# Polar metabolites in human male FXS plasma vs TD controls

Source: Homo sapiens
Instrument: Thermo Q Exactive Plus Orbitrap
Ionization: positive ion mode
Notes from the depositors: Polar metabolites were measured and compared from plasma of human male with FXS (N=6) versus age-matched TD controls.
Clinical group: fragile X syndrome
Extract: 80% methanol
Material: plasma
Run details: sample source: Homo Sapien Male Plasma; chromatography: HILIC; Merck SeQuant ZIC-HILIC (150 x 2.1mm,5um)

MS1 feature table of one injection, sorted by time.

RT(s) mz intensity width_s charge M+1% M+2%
228 428.275 9.0e4 59 - - -
228 122.086 8.3e4 23 - - -
228 100.040 5.6e4 17 - - -
228 183.077 5.0e4 13 - - -
228 145.108 4.7e4 32 - - -
228 117.066 4.6e4 35 - - -
230 257.980 3.0e5 14 - - -
230 230.247 2.6e5 32 - - -
230 137.059 1.7e5 138 - - -
230 180.102 1.7e5 26 - - -
230 168.066 1.0e5 79 - - -
230 150.055 9.2e4 24 - - -
230 383.042 7.8e4 14 - - -
230 273.954 6.0e4 13 - - -
230 230.102 5.8e4 14 - - -
230 135.092 5.0e4 33 - - -
231 154.061 3.2e5 22 - - -
231 118.082 1.0e5 39 - - -
231 122.077 7.5e4 43 - - -
231 241.093 7.5e4 16 - - -
231 172.133 5.8e4 50 - - -
233 283.103 1.4e5 16 - - -
233 157.133 1.2e5 91 - - -
233 263.081 8.6e4 106 - - -
233 277.094 6.4e4 52 - - -
233 203.103 5.7e4 36 - - -
233 111.044 5.4e4 53 - - -
234 304.129 1.9e5 22 - - -
234 277.199 1.5e5 171 - - -
234 206.081 1.4e5 17 - - -
234 312.130 1.4e5 19 - - -
234 138.055 1.0e5 129 - - -
234 229.118 1.0e5 136 - - -
234 284.196 9.1e4 48 - - -
234 189.074 9.0e4 23 - - -
234 200.058 5.6e4 48 - - -
234 234.185 5.5e4 14 - - -
234 335.130 4.5e4 13 - - -
234 205.097 4.2e4 7 - - -
236 319.165 3.3e5 23 1 18 -
236 326.111 4.9e4 16 - - -
236 187.071 3.8e4 12 - - -
237 305.085 7.9e4 14 - - -
237 229.154 6.6e4 37 - - -
237 223.064 3.8e4 13 - - -
238 122.086 7.2e4 10 - - -
238 287.123 5.7e4 26 - - -
238 145.032 5.1e4 23 - - -
240 150.112 4.6e5 23 - - -
240 170.064 1.8e5 40 - - -
240 180.088 1.4e5 50 - - -
240 146.060 6.5e4 29 - - -
240 208.022 6.2e4 12 - - -
240 222.149 4.6e4 32 - - -
241 128.071 4.2e5 45 - - -
241 182.048 1.2e5 27 - - -
241 122.060 5.5e4 22 - - -
241 175.098 5.4e4 43 - - -
241 160.061 4.6e4 14 - - -
243 263.139 1.2e5 30 - - -
243 100.051 6.5e4 33 - - -
243 369.351 6.0e4 24 - - -
244 178.133 1.3e5 13 - - -
244 151.097 9.8e4 36 - - -
244 147.055 6.9e4 121 - - -
244 154.072 6.2e4 22 - - -
244 214.107 5.4e4 26 - - -
244 164.118 5.4e4 39 - - -
244 100.087 5.0e4 17 - - -
246 215.157 5.8e4 16 - - -
246 112.112 5.5e4 35 - - -
247 187.108 2.7e5 72 - - -
247 170.081 1.4e5 53 - - -
247 248.169 7.6e4 82 - - -
247 131.081 7.3e4 124 - - -
247 234.159 7.3e4 22 - - -
247 119.118 6.8e4 75 - - -
247 85.029 6.5e4 24 - - -
247 274.164 5.7e4 27 - - -
247 159.149 5.0e4 39 - - -
247 165.066 4.9e4 30 - - -
247 226.118 4.1e4 10 - - -
247 184.144 4.0e4 14 - - -
249 167.081 2.2e5 138 - - -
249 138.066 1.3e5 145 - - -
249 130.097 7.8e4 37 - - -
249 251.054 7.7e4 23 - - -
249 132.056 5.1e4 36 - - -
249 204.123 5.1e4 17 - - -
249 125.038 5.0e4 22 - - -
250 169.072 1.4e5 131 - - -
250 205.118 5.1e4 39 - - -
251 186.112 3.0e5 23 - - -
251 109.076 1.9e5 154 - - -
251 162.058 6.1e4 23 - - -
251 137.107 5.7e4 69 - - -
251 181.108 5.0e4 17 - - -
251 144.927 4.8e4 13 - - -
251 183.076 4.4e4 9 - - -
251 146.137 4.3e4 9 - - -
253 212.103 2.5e5 33 - - -
253 223.107 9.9e4 124 - - -
253 148.116 7.9e4 101 - - -
253 223.119 7.4e4 29 - - -
253 252.048 7.3e4 68 - - -
253 333.168 4.7e4 12 - - -
253 123.078 4.1e4 19 - - -
253 237.123 4.1e4 10 - - -
254 257.113 3.2e5 19 1 14 -
254 191.048 2.4e5 20 - - -
254 151.086 1.2e5 139 - - -
254 144.113 1.0e5 52 - - -
254 257.959 7.4e4 62 - - -
254 94.930 7.3e4 50 - - -
254 136.076 6.2e4 30 - - -
256 178.133 1.2e5 9 - - -
256 136.067 5.2e4 56 - - -
257 244.097 8.9e4 23 - - -
257 156.077 7.0e4 92 - - -
257 258.108 6.9e4 17 - - -
257 139.098 5.8e4 16 - - -
257 203.102 5.5e4 19 - - -
257 227.139 4.8e4 12 - - -
257 132.149 4.3e4 26 - - -
259 128.953 1.6e5 42 - - -
259 197.128 1.2e5 56 - - -
259 142.105 7.0e4 114 - - -
259 122.086 6.7e4 16 - - -
259 355.367 5.3e4 29 - - -
259 247.106 4.3e4 13 - - -
259 260.071 4.1e4 14 - - -
260 222.116 4.5e5 22 - - -
260 112.051 3.2e5 22 - - -
260 276.180 1.4e5 26 - - -
260 198.123 9.8e4 68 - - -
260 151.097 9.3e4 17 - - -
260 235.080 9.2e4 36 - - -
260 210.112 7.6e4 66 - - -
260 145.108 7.4e4 16 - - -
260 193.154 5.8e4 40 - - -
260 71.061 5.4e4 13 - - -
260 806.568 5.3e4 9 - - -
260 783.571 5.3e4 13 - - -
260 100.051 4.8e4 13 - - -
260 316.189 4.6e4 13 - - -
261 232.040 1.7e5 36 - - -
261 132.065 1.6e5 22 - - -
261 160.133 1.4e5 23 - - -
261 142.097 1.3e5 132 - - -
261 180.113 8.6e4 124 - - -
261 123.067 7.1e4 7 - - -
261 168.076 7.1e4 26 - - -
261 169.133 6.3e4 36 - - -
261 171.138 5.8e4 12 - - -
261 103.087 5.2e4 20 - - -
261 219.134 4.9e4 13 - - -
263 114.103 1.6e5 39 - - -
263 217.118 8.6e4 14 - - -
263 186.076 7.7e4 30 - - -
263 255.154 7.6e4 36 - - -
263 223.165 6.2e4 35 - - -
263 152.057 5.9e4 13 - - -
263 85.040 4.6e4 19 - - -
264 242.099 2.3e5 13 - - -
264 271.092 1.8e5 13 - - -
264 182.084 7.3e4 24 - - -
264 129.139 6.4e4 22 - - -
264 184.097 6.3e4 23 - - -
264 234.185 5.4e4 14 - - -
264 133.079 4.4e4 23 - - -
264 184.181 3.9e4 19 - - -
266 200.092 1.3e5 22 - - -
266 293.074 8.9e4 12 - - -
266 82.066 6.3e4 16 - - -
266 150.091 4.1e4 12 - - -
267 202.107 1.5e5 24 - - -
267 140.068 7.8e4 92 - - -
267 212.084 5.9e4 30 - - -
267 207.124 5.9e4 33 - - -
267 144.138 4.7e4 10 - - -
269 164.092 2.2e5 17 - - -
269 122.071 1.8e5 174 - - -
269 154.097 1.6e5 131 - - -
269 137.082 1.5e5 125 - - -
269 126.066 1.4e5 35 - - -
269 214.143 8.1e4 32 - - -
269 179.092 7.6e4 33 - - -
270 130.065 3.5e5 16 - - -
270 198.079 2.7e5 131 - - -
270 155.081 2.2e5 166 - - -
270 214.099 9.3e4 27 - - -
270 252.144 8.7e4 42 - - -
270 177.095 8.2e4 36 - - -
270 178.108 7.3e4 12 - - -
270 164.082 7.2e4 95 - - -
270 221.092 5.1e4 9 - - -
270 207.087 4.9e4 9 - - -
272 182.092 1.0e5 125 - - -
272 187.144 7.8e4 91 - - -
272 196.108 7.3e4 36 - - -
